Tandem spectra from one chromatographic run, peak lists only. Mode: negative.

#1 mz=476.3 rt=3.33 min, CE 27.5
137.0 (1), 194.0 (4), 281.1 (100), 282.0 (7)

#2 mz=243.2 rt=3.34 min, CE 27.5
74.0 (6), 86.4 (1), 131.1 (5), 167.3 (2), 168.1 (6), 181.0 (38), 182.3 (4), 183.0 (16), 183.8 (3), 198.1 (4), 199.2 (54), 200.1 (47), 201.1 (5), 215.6 (2), 223.0 (1), 225.1 (100), 226.1 (11), 227.0 (18)

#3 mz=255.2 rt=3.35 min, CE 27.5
74.1 (9), 121.1 (6), 123.5 (4), 141.1 (4), 161.9 (5), 167.2 (4), 180.1 (10), 192.4 (4), 193.0 (3), 195.1 (5), 210.4 (25), 211.1 (100), 212.0 (9), 213.1 (8), 215.9 (8), 223.1 (11), 224.9 (4), 227.2 (7), 237.0 (30), 237.9 (11), 240.9 (3), 255.2 (30)

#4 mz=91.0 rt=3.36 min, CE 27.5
59.0 (4), 70.8 (9), 89.0 (3), 90.9 (100)

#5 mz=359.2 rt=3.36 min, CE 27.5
253.3 (2), 254.3 (3), 269.8 (3), 271.1 (100), 272.3 (12), 283.2 (9), 284.3 (3), 287.3 (2), 294.9 (2), 297.3 (19), 298.3 (7), 314.6 (11), 315.3 (23), 316.1 (15), 323.5 (3), 325.9 (4), 329.2 (10), 332.0 (3), 340.2 (12), 341.2 (88), 342.2 (20), 359.1 (3)

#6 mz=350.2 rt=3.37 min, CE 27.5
211.2 (14), 235.0 (1), 245.1 (24), 263.1 (100), 332.1 (2)

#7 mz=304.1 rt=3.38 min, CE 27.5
99.0 (3), 160.0 (1), 173.1 (3), 226.0 (5), 242.1 (2), 260.1 (100)

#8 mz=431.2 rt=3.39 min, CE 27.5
241.1 (12), 243.2 (5), 273.1 (21), 274.2 (6), 275.2 (19), 276.2 (6), 287.1 (6), 290.2 (4), 305.2 (42), 306.2 (6), 317.2 (6), 318.2 (4), 319.1 (78), 320.2 (11), 334.2 (4), 336.1 (4), 349.1 (100), 350.1 (22), 351.2 (79), 352.3 (13), 355.2 (6), 412.3 (6)

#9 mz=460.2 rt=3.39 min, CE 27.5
137.0 (3), 281.1 (100), 282.1 (13)

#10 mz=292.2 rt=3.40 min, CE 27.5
91.0 (6), 161.1 (3), 178.0 (27), 187.1 (9), 205.1 (100), 206.0 (1), 230.1 (17), 231.0 (1), 247.0 (5), 248.2 (6), 249.1 (3), 250.0 (1), 263.1 (4), 265.2 (2), 266.1 (1), 274.0 (67), 275.2 (2)

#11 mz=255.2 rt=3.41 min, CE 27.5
85.0 (2), 124.0 (1), 154.0 (13), 167.3 (1), 168.0 (1), 183.0 (1), 192.0 (2), 193.1 (84), 194.2 (11), 210.1 (6), 211.2 (4), 212.1 (2), 237.1 (100), 238.1 (12), 255.1 (3)

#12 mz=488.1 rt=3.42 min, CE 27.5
368.2 (1), 376.2 (7), 377.2 (2), 406.2 (15), 408.2 (100), 409.3 (20), 412.3 (7), 413.3 (1), 425.5 (2), 443.4 (4), 444.3 (2), 469.2 (5), 470.3 (3), 471.2 (1)

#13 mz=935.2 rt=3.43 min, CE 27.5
539.3 (96), 540.3 (22), 557.4 (9), 619.2 (39), 620.2 (17), 637.2 (100), 638.3 (27), 836.1 (5), 858.4 (7), 866.5 (8), 896.8 (6), 902.8 (10), 905.2 (14), 910.7 (6), 911.6 (15), 913.1 (22), 914.0 (11), 915.8 (8), 917.1 (52), 917.9 (14), 918.6 (5), 926.0 (34)

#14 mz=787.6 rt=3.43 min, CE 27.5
375.0 (2), 534.0 (2), 568.0 (2), 650.5 (2), 657.2 (3), 664.4 (1), 696.2 (1), 710.1 (6), 722.0 (2), 726.4 (1), 728.3 (9), 729.3 (4), 737.9 (1), 742.7 (2), 743.8 (1), 766.4 (5), 769.6 (22), 770.5 (8), 772.3 (9), 772.9 (3), 778.5 (100), 779.1 (76)

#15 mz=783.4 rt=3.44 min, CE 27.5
375.1 (1), 648.4 (1), 717.3 (2), 719.4 (7), 720.3 (5), 721.4 (1), 745.7 (2), 764.8 (6), 765.5 (6), 766.4 (3), 771.2 (2), 774.1 (100), 775.1 (18)

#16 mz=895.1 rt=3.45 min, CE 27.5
783.2 (13), 784.2 (3), 787.3 (2), 834.1 (3), 834.9 (3), 835.6 (2), 840.9 (5), 841.6 (3), 850.2 (29), 851.0 (3), 855.9 (17), 856.6 (17), 862.5 (4), 863.1 (3), 865.1 (100), 866.1 (6), 871.2 (96), 872.0 (13), 877.1 (12), 877.9 (3), 879.9 (80), 880.6 (56)

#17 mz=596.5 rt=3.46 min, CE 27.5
556.4 (1), 560.6 (2), 566.6 (16), 570.6 (11), 574.3 (2), 576.5 (100), 577.5 (1), 580.6 (32), 584.3 (1), 586.3 (31)

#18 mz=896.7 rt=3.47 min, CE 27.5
783.6 (4), 841.0 (3), 841.8 (3), 850.3 (19), 851.1 (7), 856.2 (20), 857.0 (8), 857.7 (3), 862.2 (5), 863.1 (2), 864.9 (41), 865.5 (49), 866.2 (24), 867.1 (3), 871.1 (83), 872.1 (28), 873.0 (3), 877.2 (13), 878.2 (3), 879.9 (100), 880.6 (95), 881.6 (8)

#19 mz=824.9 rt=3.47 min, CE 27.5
560.5 (2), 646.5 (2), 701.9 (3), 708.6 (3), 709.7 (4), 715.5 (3), 717.1 (22), 718.1 (3), 726.0 (8), 760.7 (14), 765.1 (100), 765.7 (8), 769.4 (18), 790.3 (2), 792.2 (4), 802.3 (3), 804.0 (2), 808.4 (5), 811.6 (19), 812.6 (5), 813.5 (3), 815.2 (4)

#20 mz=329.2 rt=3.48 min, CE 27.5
136.9 (2), 249.2 (2), 253.2 (5), 254.3 (2), 267.3 (3), 271.2 (100), 272.2 (15), 285.1 (4), 286.3 (1), 293.3 (2), 311.2 (33), 312.3 (6)

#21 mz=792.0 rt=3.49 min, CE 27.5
621.4 (1), 658.8 (1), 699.6 (6), 731.9 (1), 733.4 (2), 740.4 (1), 741.9 (4), 742.5 (5), 747.6 (45), 748.4 (19), 752.1 (1), 753.4 (2), 754.2 (1), 770.0 (3), 773.1 (1), 774.4 (16), 775.3 (5), 780.1 (100), 781.2 (2), 782.4 (1)

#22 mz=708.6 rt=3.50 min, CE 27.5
408.3 (3), 503.2 (3), 578.9 (4), 584.7 (3), 590.8 (2), 605.0 (3), 656.5 (3), 663.6 (5), 665.5 (4), 669.4 (19), 670.4 (7), 675.7 (5), 678.6 (60), 679.4 (6), 684.4 (48), 685.3 (22), 689.1 (3), 690.3 (7), 691.0 (8), 693.3 (100), 694.1 (59), 699.2 (3)

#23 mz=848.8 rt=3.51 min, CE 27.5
627.4 (11), 739.4 (12), 752.9 (20), 753.6 (14), 783.3 (36), 784.3 (23), 802.8 (20), 808.8 (14), 812.2 (14), 816.2 (20), 817.8 (100), 819.0 (23), 824.5 (26), 825.2 (33), 826.4 (60), 827.1 (86), 828.1 (14), 830.9 (80), 833.5 (73), 834.1 (67), 838.3 (13), 839.5 (19)

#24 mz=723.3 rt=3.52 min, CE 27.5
483.8 (1), 667.1 (3), 689.2 (3), 692.6 (1), 696.1 (1), 697.0 (7), 702.1 (1), 703.5 (15), 707.1 (2), 707.8 (100), 709.5 (2), 710.3 (1), 711.2 (3), 712.2 (7)

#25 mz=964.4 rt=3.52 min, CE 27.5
689.1 (1), 698.2 (1), 708.2 (2), 717.1 (8), 920.4 (1), 926.1 (2), 934.0 (2), 938.1 (13), 938.7 (8), 940.2 (2), 943.4 (34), 944.1 (100), 945.1 (1), 946.7 (4), 947.3 (3), 949.9 (64), 952.1 (1), 952.7 (13)

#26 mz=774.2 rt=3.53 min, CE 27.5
717.1 (2), 726.0 (6), 726.9 (2), 754.3 (17), 758.0 (4), 758.7 (100), 760.4 (2), 761.1 (1), 762.0 (1), 762.9 (5)

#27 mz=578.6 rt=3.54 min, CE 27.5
271.1 (1), 280.3 (1), 444.4 (2), 459.2 (4), 472.5 (1), 477.6 (6), 478.3 (1), 483.8 (17), 535.8 (1), 541.9 (2), 560.0 (2), 560.9 (1), 562.5 (15), 563.9 (1), 566.1 (100), 567.4 (3), 568.1 (1), 569.5 (27), 575.7 (1)

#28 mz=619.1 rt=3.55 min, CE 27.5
467.7 (1), 473.6 (1), 477.7 (3), 478.5 (2), 483.8 (9), 527.0 (2), 541.4 (2), 581.6 (1), 599.6 (1), 603.1 (23), 603.9 (5), 604.9 (3), 606.7 (100), 607.7 (2), 609.9 (13)

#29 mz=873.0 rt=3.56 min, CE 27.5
721.4 (1), 779.9 (2), 781.0 (2), 785.6 (5), 822.1 (2), 823.0 (3), 828.2 (30), 828.9 (20), 829.6 (4), 834.3 (2), 842.3 (2), 843.0 (2), 846.4 (2), 848.1 (2), 849.0 (3), 849.9 (2), 855.0 (24), 855.8 (7), 856.7 (3), 857.7 (2), 860.9 (100), 862.3 (2)

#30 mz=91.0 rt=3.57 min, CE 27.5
58.9 (4), 70.9 (5), 88.9 (2), 90.9 (100)

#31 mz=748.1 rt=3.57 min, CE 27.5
462.4 (4), 506.8 (4), 516.9 (11), 667.2 (6), 688.9 (7), 689.6 (9), 692.3 (8), 693.2 (5), 698.9 (5), 699.8 (5), 703.5 (78), 704.4 (5), 708.7 (4), 710.2 (14), 711.4 (8), 713.8 (4), 714.5 (100), 727.9 (6), 732.3 (38), 733.2 (16), 734.5 (6), 737.0 (24)

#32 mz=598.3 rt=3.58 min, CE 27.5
329.8 (3), 459.1 (6), 462.6 (3), 472.2 (9), 501.0 (5), 507.0 (4), 516.9 (47), 554.5 (3), 562.7 (51), 563.6 (3), 567.4 (4), 571.4 (54), 572.3 (6), 578.4 (4), 580.0 (5), 581.2 (3), 582.6 (4), 583.5 (3), 585.7 (100), 586.4 (3), 589.2 (48), 590.1 (6)

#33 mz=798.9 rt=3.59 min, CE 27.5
510.9 (3), 516.8 (3), 660.3 (2), 708.7 (4), 749.8 (3), 753.7 (3), 754.3 (50), 754.9 (12), 756.4 (3), 760.9 (11), 761.5 (3), 765.3 (100), 766.2 (10), 766.9 (2), 775.5 (17), 776.5 (4), 777.5 (2), 781.5 (3), 782.9 (24), 783.6 (18), 787.6 (14), 788.3 (4)

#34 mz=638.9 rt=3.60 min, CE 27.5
472.1 (8), 511.0 (4), 516.8 (36), 526.7 (5), 541.9 (3), 594.4 (3), 599.9 (3), 600.5 (3), 603.4 (100), 605.0 (5), 608.5 (6), 609.6 (8), 612.1 (55), 618.0 (5), 621.1 (6), 622.6 (4), 624.0 (4), 624.9 (5), 626.4 (68), 627.0 (19), 628.8 (4), 629.9 (20)

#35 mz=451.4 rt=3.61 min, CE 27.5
225.1 (100), 226.2 (11), 309.3 (2), 324.3 (1), 333.2 (2), 351.2 (3), 367.2 (18), 368.3 (2), 433.3 (52), 434.3 (14)

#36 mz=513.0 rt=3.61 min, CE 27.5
227.3 (2), 325.0 (2), 338.4 (1), 348.0 (2), 384.2 (2), 397.2 (3), 398.1 (4), 399.4 (1), 408.0 (2), 424.5 (2), 437.3 (3), 450.7 (1), 451.4 (100), 453.0 (4), 468.4 (4), 469.4 (3), 477.3 (2), 482.8 (2), 491.0 (3), 493.1 (2), 494.0 (3), 495.2 (14)

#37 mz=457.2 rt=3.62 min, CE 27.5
184.1 (1), 267.3 (2), 299.2 (1), 311.1 (4), 313.1 (18), 314.2 (4), 343.2 (16), 344.1 (3), 345.2 (95), 346.3 (20), 362.3 (1), 371.3 (1), 375.1 (57), 376.4 (23), 377.2 (100), 378.3 (24), 383.1 (1), 412.8 (2), 413.7 (1), 428.1 (1), 439.1 (3), 442.1 (1)

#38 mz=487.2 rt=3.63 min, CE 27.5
296.2 (4), 325.1 (3), 326.2 (3), 337.4 (7), 365.3 (5), 367.9 (5), 373.2 (3), 391.6 (7), 411.4 (31), 412.4 (100), 413.3 (8), 425.3 (23), 429.2 (7), 442.3 (10), 443.3 (25), 444.4 (7), 451.4 (44), 452.4 (39), 455.3 (11), 468.2 (6), 469.1 (26), 470.4 (7)

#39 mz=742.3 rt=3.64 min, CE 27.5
581.5 (20), 668.9 (6), 680.2 (16), 682.3 (6), 699.6 (8), 711.4 (12), 712.2 (29), 715.6 (11), 716.5 (7), 717.9 (23), 721.3 (6), 722.6 (59), 723.5 (15), 724.4 (3), 725.5 (33), 726.1 (31), 726.8 (10), 728.2 (35), 728.9 (28), 729.7 (11), 731.4 (100), 732.4 (3)

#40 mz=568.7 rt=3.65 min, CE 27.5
366.8 (7), 524.2 (1), 525.3 (3), 535.5 (2), 545.6 (2), 550.1 (5), 553.1 (9), 557.1 (14), 557.8 (100)

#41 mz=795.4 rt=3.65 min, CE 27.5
657.4 (1), 658.1 (1), 701.8 (1), 717.0 (2), 718.1 (1), 740.6 (7), 742.5 (3), 743.5 (1), 776.6 (12), 777.5 (3), 778.3 (2), 785.7 (100), 786.6 (19)

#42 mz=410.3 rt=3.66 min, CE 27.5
128.0 (33), 129.0 (3), 146.0 (3), 154.1 (4), 219.2 (11), 220.3 (1), 263.1 (64), 264.2 (9), 281.1 (58), 282.3 (7), 329.2 (2), 331.3 (12), 348.2 (6), 349.2 (2), 366.3 (4), 367.3 (4), 374.3 (3), 392.2 (100), 393.3 (23)

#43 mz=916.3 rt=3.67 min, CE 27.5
375.0 (1), 745.5 (1), 807.1 (1), 829.3 (2), 838.4 (2), 851.3 (2), 871.5 (6), 872.5 (4), 873.4 (2), 881.3 (1), 887.0 (1), 892.9 (1), 894.5 (2), 897.4 (6), 898.1 (11), 899.1 (3), 906.5 (90), 907.3 (100), 908.4 (5)

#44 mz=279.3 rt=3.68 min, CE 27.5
155.1 (3), 157.2 (11), 179.0 (4), 180.0 (4), 191.1 (4), 198.2 (3), 207.8 (11), 209.1 (5), 210.3 (8), 215.3 (7), 217.2 (45), 220.9 (6), 221.9 (7), 234.1 (11), 235.0 (100), 236.0 (28), 243.2 (7), 250.2 (3), 256.3 (5), 260.2 (6), 261.2 (92), 262.3 (22)

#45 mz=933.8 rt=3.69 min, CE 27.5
539.3 (5), 591.3 (6), 619.3 (3), 637.3 (3), 646.1 (5), 674.7 (6), 681.6 (26), 682.5 (3), 701.2 (7), 709.0 (7), 710.2 (100), 711.1 (21), 758.6 (6), 767.5 (11), 768.5 (3), 833.6 (5), 834.5 (5), 857.2 (3), 865.0 (3), 916.7 (5), 924.6 (11), 925.4 (3)

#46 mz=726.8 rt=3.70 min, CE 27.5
473.6 (1), 478.0 (1), 483.5 (3), 484.2 (1), 567.2 (1), 674.2 (2), 696.1 (11), 697.3 (2), 700.5 (6), 701.6 (2), 703.6 (1), 706.8 (10), 707.8 (4), 708.6 (5), 709.6 (1), 710.5 (2), 711.3 (100), 713.3 (1), 714.3 (2), 715.3 (3), 716.2 (2), 717.0 (2)

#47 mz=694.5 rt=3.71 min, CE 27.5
672.4 (6), 673.1 (4), 678.8 (3), 679.5 (2), 682.9 (2), 683.5 (100), 684.7 (1)

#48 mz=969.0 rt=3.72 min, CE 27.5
561.3 (2), 674.0 (5), 696.3 (2), 707.9 (3), 708.7 (2), 716.9 (20), 717.6 (15), 745.3 (2), 844.2 (2), 895.3 (2), 930.7 (2), 937.0 (3), 942.3 (11), 943.1 (19), 946.9 (3), 948.5 (100), 949.3 (26), 950.2 (2), 951.4 (11), 952.3 (3), 954.6 (74), 957.4 (15)

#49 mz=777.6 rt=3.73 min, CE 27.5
483.8 (5), 687.7 (2), 701.9 (2), 708.8 (6), 717.0 (16), 717.9 (4), 725.9 (11), 726.6 (9), 727.4 (4), 728.3 (2), 733.9 (2), 749.9 (2), 753.3 (3), 754.2 (3), 757.7 (45), 758.9 (6), 759.9 (2), 761.7 (100), 762.4 (98), 764.2 (17), 765.5 (5), 766.4 (11)

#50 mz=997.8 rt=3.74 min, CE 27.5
648.5 (8), 710.1 (16), 719.4 (17), 720.4 (6), 738.3 (12), 739.0 (10), 745.7 (46), 746.4 (15), 765.1 (20), 772.9 (11), 773.9 (96), 774.6 (100), 822.6 (14), 823.7 (5), 831.7 (20), 897.5 (14), 898.4 (6), 960.3 (7), 967.0 (9), 979.7 (10), 980.8 (5), 988.7 (19)

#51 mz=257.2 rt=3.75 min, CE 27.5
195.1 (53), 196.1 (5), 239.1 (100), 240.3 (13)

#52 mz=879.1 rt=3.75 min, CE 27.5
482.3 (12), 527.7 (3), 618.7 (2), 627.1 (11), 646.5 (10), 655.7 (100), 656.6 (9), 704.2 (4), 713.1 (4), 714.0 (2), 733.2 (3), 751.6 (4), 765.4 (2), 768.4 (3), 778.8 (4), 779.5 (8), 820.8 (3), 847.8 (4), 848.5 (4), 857.2 (3), 861.9 (5), 870.2 (20)

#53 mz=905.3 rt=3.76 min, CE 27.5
646.1 (28), 647.2 (10), 672.7 (10), 674.4 (19), 681.7 (96), 682.6 (19), 700.9 (12), 701.5 (9), 709.8 (100), 710.6 (98), 758.6 (15), 759.5 (9), 767.8 (19), 794.8 (16), 805.2 (17), 806.1 (8), 861.1 (7), 874.2 (9), 881.7 (7), 882.4 (9), 896.0 (21), 896.8 (7)

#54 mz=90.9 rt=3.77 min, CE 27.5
59.0 (4), 71.0 (5), 89.0 (3), 91.0 (100)

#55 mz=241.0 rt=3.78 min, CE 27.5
196.2 (2), 198.0 (100), 199.0 (15), 223.0 (1), 224.4 (2), 225.1 (2), 240.7 (2), 241.3 (2)

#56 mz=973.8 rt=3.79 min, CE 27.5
714.6 (37), 715.5 (4), 728.4 (10), 729.4 (8), 740.9 (5), 742.9 (11), 743.6 (10), 750.1 (100), 751.0 (18), 769.4 (9), 770.5 (5), 777.7 (16), 778.8 (98), 779.7 (22), 827.1 (16), 836.2 (20), 873.8 (25), 881.1 (4), 896.3 (7), 955.3 (4), 956.3 (5), 964.7 (10)

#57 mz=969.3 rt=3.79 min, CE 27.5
648.4 (6), 709.9 (19), 710.7 (15), 719.2 (19), 736.6 (8), 738.3 (13), 739.1 (14), 745.7 (100), 746.6 (15), 765.0 (9), 765.7 (8), 773.1 (18), 773.9 (76), 774.7 (62), 822.6 (9), 831.7 (15), 869.2 (28), 870.1 (6), 896.0 (7), 931.9 (6), 951.7 (9), 960.1 (12)

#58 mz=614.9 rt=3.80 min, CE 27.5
423.3 (7), 487.4 (2), 570.8 (10), 577.3 (10), 581.1 (5), 581.8 (100), 585.9 (3), 590.5 (1), 594.7 (1), 596.6 (1), 598.3 (2), 599.3 (55), 601.3 (9), 603.6 (12), 604.5 (4), 605.6 (1)

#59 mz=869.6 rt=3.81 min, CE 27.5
461.3 (1), 522.3 (4), 528.3 (2), 560.2 (1), 618.3 (4), 619.4 (2), 655.4 (1), 659.3 (5), 660.6 (1), 694.4 (4), 695.5 (2), 720.4 (1), 738.4 (100), 739.4 (34), 825.6 (1)

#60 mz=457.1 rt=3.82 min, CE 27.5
184.1 (2), 267.2 (2), 299.2 (2), 311.2 (6), 312.7 (4), 313.4 (15), 314.3 (4), 343.2 (21), 344.5 (8), 345.2 (100), 346.3 (20), 360.3 (2), 375.1 (58), 376.4 (18), 377.2 (88), 378.2 (18)

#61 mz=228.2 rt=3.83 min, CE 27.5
79.9 (65), 82.0 (7), 97.0 (8), 107.7 (10), 121.0 (7), 128.9 (7), 141.0 (12), 166.0 (29), 167.2 (9), 169.0 (13), 183.1 (100), 184.2 (32), 185.1 (33), 188.8 (65), 194.8 (17), 197.0 (6), 198.9 (13), 199.9 (10), 209.0 (7), 210.0 (19), 211.0 (21), 228.1 (6)

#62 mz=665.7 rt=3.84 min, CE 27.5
472.4 (2), 487.3 (5), 606.0 (2), 628.0 (7), 628.8 (1), 631.9 (3), 632.5 (100), 636.8 (1), 637.4 (1), 645.8 (1), 647.2 (1), 649.2 (3), 650.3 (3), 652.0 (6), 652.7 (2), 653.6 (4), 654.6 (1)

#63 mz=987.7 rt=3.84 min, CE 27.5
728.7 (27), 755.1 (8), 756.6 (19), 757.4 (16), 764.1 (92), 765.0 (19), 783.7 (6), 791.7 (15), 792.7 (100), 793.5 (16), 841.3 (11), 850.2 (16), 876.2 (23), 877.1 (6), 887.5 (12), 888.4 (20), 910.2 (6), 956.7 (7), 965.9 (5), 969.8 (11), 970.6 (5), 978.7 (8)

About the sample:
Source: Rattus norvegicus
Acquired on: Thermo Q Exactive Orbitrap
Sample: material: brain tissue; method: negative mode, reversed phase C18-PFP; chromatography: Reversed phase; ACE Excel 2 C18-PFP (100 x 2.1mm, 2um)
Dataset: Cocaine administration and withdrawal
